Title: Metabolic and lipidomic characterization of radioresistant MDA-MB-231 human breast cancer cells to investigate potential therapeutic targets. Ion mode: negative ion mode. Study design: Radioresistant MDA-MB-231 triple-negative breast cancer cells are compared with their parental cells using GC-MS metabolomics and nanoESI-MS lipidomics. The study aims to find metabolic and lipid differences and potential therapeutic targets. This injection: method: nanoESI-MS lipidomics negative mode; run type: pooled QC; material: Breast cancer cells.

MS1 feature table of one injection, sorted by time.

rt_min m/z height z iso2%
1.64 718.6 5.0e3 - -
1.64 861.6 4.2e3 - -
1.64 631.0 3.8e3 - -
1.64 539.4 3.3e3 - -
1.64 1040.8 3.2e3 - -
1.64 837.5 2.8e3 - -
1.64 578.1 6.2e3 - -
1.64 566.5 6.0e3 - -
1.64 818.7 5.5e3 - -
1.64 759.2 5.0e3 - -
1.64 606.2 4.3e3 - -
1.64 630.9 3.8e3 - -
1.64 810.4 3.4e3 - -
1.64 838.5 2.8e3 - -
1.64 620.1 2.7e3 - -
1.64 557.0 5.6e3 - -
1.64 719.7 3.9e3 - -
1.64 581.0 3.7e3 - -
1.64 864.6 3.2e3 1 -
1.64 1090.6 3.0e3 - -
1.64 722.7 2.7e3 - -
1.64 886.6 5.8e3 - -
1.64 607.2 5.6e3 - -
1.64 607.8 5.5e3 - -
1.64 832.1 3.6e3 - -
1.64 551.0 3.6e3 - -
1.64 1038.6 3.4e3 - -
1.64 577.5 3.3e3 - -
1.64 749.6 2.8e3 - -
1.65 511.4 4.6e3 - -
1.65 719.6 3.9e3 - -
1.65 1067.1 3.9e3 - -
1.65 569.2 3.3e3 - -
1.65 790.4 6.2e3 - -
1.65 557.9 3.9e3 - -
1.65 864.6 3.3e3 - -
1.65 548.9 2.8e3 - -
1.65 818.4 5.8e3 1 -
1.65 609.7 4.6e3 - -
1.65 1089.5 3.0e3 - -
